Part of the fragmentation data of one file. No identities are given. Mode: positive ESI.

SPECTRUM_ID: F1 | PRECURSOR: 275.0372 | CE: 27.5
# peak_mz	I(rel)
56.9657	10
70.9586	12
88.9688	2
98.9758	62
101.0090	5
116.9861	49
119.0193	13
134.9966	23
137.0291	5
143.0313	3
145.0347	5
150.9688	2
153.0072	4
161.0286	2
168.0600	2
187.0448	2
190.9499	8
208.9594	13
214.9508	2
215.0166	6
221.0176	3
224.0450	6
232.9601	19
250.9709	13
254.0555	2
256.9645	9
257.0266	100
275.0369	73

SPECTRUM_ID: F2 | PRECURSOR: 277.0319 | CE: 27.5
# peak_mz	I(rel)
77.0220	15
86.9447	14
101.0088	64
103.9771	14
119.0192	66
131.0194	48
143.0190	45
155.0188	30
157.0351	20
161.0295	100
173.0293	42
179.1891	14
187.0466	16
245.0504	23
277.0315	48

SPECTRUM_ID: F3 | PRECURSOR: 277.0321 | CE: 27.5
# peak_mz	I(rel)
56.9657	14
82.9985	4
98.9758	100
101.0088	32
113.0088	8
116.9861	45
119.0192	55
131.0190	27
133.0350	3
134.9966	11
137.0297	7
143.0188	30
145.0345	9
155.0192	16
157.0341	15
161.0295	75
173.0295	24
175.0451	10
185.0300	14
187.0455	8
191.0401	9
203.0402	11
205.0561	7
221.0171	4
245.0507	18
258.9973	54
263.0284	22
277.0336	7

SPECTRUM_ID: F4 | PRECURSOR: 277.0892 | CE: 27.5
# peak_mz	I(rel)
146.0210	1
185.0414	1
277.0891	100

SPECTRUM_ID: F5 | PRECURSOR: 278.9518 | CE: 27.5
# peak_mz	I(rel)
56.9657	6
98.9758	100
110.9757	22
116.9862	37
128.9862	13
134.9967	6
136.9402	35
143.0018	3
146.9966	6
158.9964	39
170.9963	9
177.0070	36
189.0072	16
195.0186	4
207.0177	8
219.0181	5
237.0279	10
255.0382	9

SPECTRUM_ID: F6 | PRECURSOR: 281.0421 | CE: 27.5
# peak_mz	I(rel)
98.9759	100
116.9862	64
207.0054	87
242.0106	25
250.7961	21
257.0330	70
275.0443	37
277.0071	34

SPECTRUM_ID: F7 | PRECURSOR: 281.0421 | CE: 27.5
# peak_mz	I(rel)
66.0944	37
81.0704	40
136.0615	41
137.0233	100
197.0603	38
224.9858	100
235.0961	41
236.0734	41
242.9953	56
255.2159	42
265.9861	53
281.0424	89

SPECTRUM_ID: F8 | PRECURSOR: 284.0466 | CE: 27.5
# peak_mz	I(rel)
56.9656	5
98.9758	11
105.0547	2
116.9862	9
119.0192	7
134.9966	5
177.0094	14
217.0405	3
219.0200	21
220.0212	2
225.0084	2
243.0196	8
260.9983	5
261.0305	100
262.0322	8
279.0063	7
284.0464	3

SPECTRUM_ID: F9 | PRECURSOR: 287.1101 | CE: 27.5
# peak_mz	I(rel)
56.9656	1
97.0320	1
98.9756	2
130.9323	1
172.9437	2
190.9537	3
214.9533	1
232.9643	2
233.1338	1
250.9754	1
287.1099	100

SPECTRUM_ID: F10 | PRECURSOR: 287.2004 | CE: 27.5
# peak_mz	I(rel)
55.0551	11
69.0705	16
83.0860	8
95.0862	6
103.0548	6
121.1013	9
129.0700	9
131.0493	14
145.0650	11
149.0596	42
157.0650	14
161.0593	7
163.0752	31
165.0911	7
171.0809	8
175.0754	26
189.0908	12
191.1065	100
199.1111	8
203.1065	11
205.1223	68
212.1198	7
217.1221	63
229.1216	6
231.1378	13
245.1534	42
269.1884	7
287.1988	51

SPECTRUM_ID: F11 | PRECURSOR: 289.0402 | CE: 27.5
# peak_mz	I(rel)
98.9757	8
101.0087	31
115.0241	20
116.9860	5
119.0191	100
129.0397	8
131.0188	6
133.0345	27
137.0294	29
143.0189	13
147.0500	8
161.0294	46
168.9980	8
171.0141	6
173.0295	7
187.0086	25
189.0244	12
191.0397	10
196.9931	6
199.0085	7
205.0192	9
215.0035	30
217.0193	15
219.0354	5
229.0193	7
247.0296	30
265.0404	10
274.9753	6

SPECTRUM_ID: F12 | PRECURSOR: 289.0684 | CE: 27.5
# peak_mz	I(rel)
56.9655	16
98.9758	81
101.0089	46
115.0241	14
116.9861	48
119.0191	100
129.0396	10
131.0014	10
131.0189	17
133.0348	25
134.9965	14
137.0297	16
143.0193	18
161.0298	51
168.9988	10
172.9435	17
187.0087	28
190.9538	22
215.0039	36
216.9696	12
216.9879	12
217.0193	15
234.9987	10
246.9798	15
247.0310	33
264.9915	14
274.9745	21
289.0659	45

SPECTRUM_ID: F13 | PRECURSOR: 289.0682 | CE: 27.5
# peak_mz	I(rel)
56.9656	27
98.9759	83
101.0089	22
116.0021	9
116.9863	45
119.0191	36
133.0349	16
134.9964	19
137.0299	11
138.1497	9
146.9179	11
149.0125	11
161.0297	17
172.9436	17
174.9760	16
215.0033	17
216.9866	16
217.0193	13
219.0195	23
221.0508	10
234.9972	34
237.0289	24
247.0310	14
266.0294	12
274.9744	11
289.0668	100

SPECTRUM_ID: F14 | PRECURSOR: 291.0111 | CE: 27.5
# peak_mz	I(rel)
56.9656	40
98.9759	100
98.9845	27
116.9859	71
134.9965	45
137.1774	12
177.0074	16
208.9598	11
219.0208	19
233.1533	12
245.0810	19

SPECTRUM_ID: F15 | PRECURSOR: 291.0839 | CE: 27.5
# peak_mz	I(rel)
56.9657	36
87.0832	18
98.9758	92
116.9862	41
161.9968	17
170.9969	20
291.0854	100

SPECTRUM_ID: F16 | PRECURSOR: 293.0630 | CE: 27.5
# peak_mz	I(rel)
64.0536	5
68.0081	4
98.9758	8
112.8959	53
144.9971	4
149.0756	4
161.0298	9
161.9952	21
231.1572	5
293.0625	100

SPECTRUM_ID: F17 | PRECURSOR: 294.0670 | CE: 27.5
# peak_mz	I(rel)
98.0605	20
140.0555	10
158.0662	100
159.0677	4
176.0768	67
177.0097	4
188.0770	6
202.0406	5
219.0202	6
226.0410	2
234.0589	3
240.0563	3
244.0518	29
246.0681	5
256.0521	4
258.0674	16
268.0511	3
270.0672	46
271.0700	4
282.0671	28
286.0620	12
294.0664	15

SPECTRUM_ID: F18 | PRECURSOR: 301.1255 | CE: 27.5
# peak_mz	I(rel)
98.9759	1
147.0444	1
160.8984	1
301.1253	100

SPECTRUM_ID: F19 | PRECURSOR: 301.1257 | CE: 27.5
# peak_mz	I(rel)
301.1253	100

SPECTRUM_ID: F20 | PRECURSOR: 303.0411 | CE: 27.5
# peak_mz	I(rel)
98.9758	4
101.0091	2
119.0192	7
177.0094	12
178.0102	3
201.0093	2
217.0406	2
219.0199	22
220.0211	6
221.0179	2
243.0198	10
244.0210	3
261.0303	100
262.0318	28
263.0290	6
279.0067	2
284.9987	3

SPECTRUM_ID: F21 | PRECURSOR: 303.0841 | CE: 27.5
# peak_mz	I(rel)
56.9656	2
69.9535	2
69.9569	3
98.9755	6
116.9863	2
141.0521	100
185.0420	25
261.0320	4
279.0067	2

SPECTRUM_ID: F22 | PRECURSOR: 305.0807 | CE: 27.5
# peak_mz	I(rel)
56.9656	40
81.0341	4
124.0070	9
127.0393	3
137.0234	71
139.0175	3
139.0388	4
140.0016	3
142.0175	70
144.0476	5
158.0125	3
160.0280	100
178.0385	24
190.9540	4
192.0332	10
194.0488	7
195.0317	3
203.0338	5
210.0436	6
212.0588	8
232.9647	4
248.0593	16
259.0765	7
261.0898	4
262.0751	10
266.0701	13
279.1012	7
305.0808	59

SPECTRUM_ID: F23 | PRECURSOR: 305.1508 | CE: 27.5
# peak_mz	I(rel)
69.3522	1
69.3564	1
305.1507	100

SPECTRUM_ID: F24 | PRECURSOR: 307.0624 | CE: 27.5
# peak_mz	I(rel)
101.0087	4
119.0192	8
177.0094	15
201.0093	3
217.0400	4
219.0198	20
220.0215	2
225.0088	2
243.0197	9
261.0304	100
262.0320	10
284.0471	2

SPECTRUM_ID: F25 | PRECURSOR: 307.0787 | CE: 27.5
# peak_mz	I(rel)
68.1014	6
94.9300	8
101.0089	6
112.8961	10
119.0192	22
131.1023	7
192.8026	7
196.9469	7
229.9765	7
232.9016	29
247.0293	10
249.0669	7
261.0294	10
307.0784	100

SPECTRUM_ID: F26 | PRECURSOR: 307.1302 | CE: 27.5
# peak_mz	I(rel)
69.9881	2
93.0705	1
118.0699	1
261.0310	1
265.0086	1
279.1002	1
289.0860	1
307.1301	100

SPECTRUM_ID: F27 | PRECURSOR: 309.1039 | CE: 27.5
# peak_mz	I(rel)
56.0377	2
59.0374	3
85.0290	3
101.0587	100
147.0511	31
156.0331	3
174.0437	3
263.0283	10

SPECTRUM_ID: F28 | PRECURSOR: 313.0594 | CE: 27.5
# peak_mz	I(rel)
56.9656	20
98.9758	100
116.9861	73
134.9964	39
137.0597	4
147.0440	4
153.0066	5
158.0663	6
159.0671	4
176.0768	4
197.0120	4
211.0295	3
213.0434	5
221.0595	9
226.0151	8
235.0276	34
241.0383	9
244.0290	3
249.0540	5
253.0383	31
259.0012	3
265.0382	8
267.0653	3
271.0520	11
277.0088	4
283.0526	9
295.0557	15
301.0792	8

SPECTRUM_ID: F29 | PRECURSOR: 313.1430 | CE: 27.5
# peak_mz	I(rel)
83.0498	4
116.9861	4
123.0440	4
141.0699	4
144.0628	14
169.0649	7
183.0800	10
185.0961	8
187.0749	4
191.0340	4
197.0595	41
206.1089	6
207.0807	4
211.0752	6
225.1271	12
234.1042	6
243.0645	6
247.0747	4
249.1270	16
252.1076	5
262.0993	7
267.1378	98
277.1225	12
280.1089	13
285.1392	5
295.1324	100
296.1353	4
313.1389	61

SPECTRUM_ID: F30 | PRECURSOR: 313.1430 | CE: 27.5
# peak_mz	I(rel)
83.0498	4
116.9861	4
123.0440	4
141.0699	4
144.0628	14
169.0649	7
183.0800	10
185.0961	8
187.0749	4
191.0340	4
197.0595	41
206.1089	6
207.0807	4
211.0752	6
225.1271	12
234.1042	6
243.0645	6
247.0747	4
249.1270	16
252.1076	5
262.0993	7
267.1378	98
277.1225	12
280.1089	13
285.1392	5
295.1324	100
296.1353	4
313.1389	61
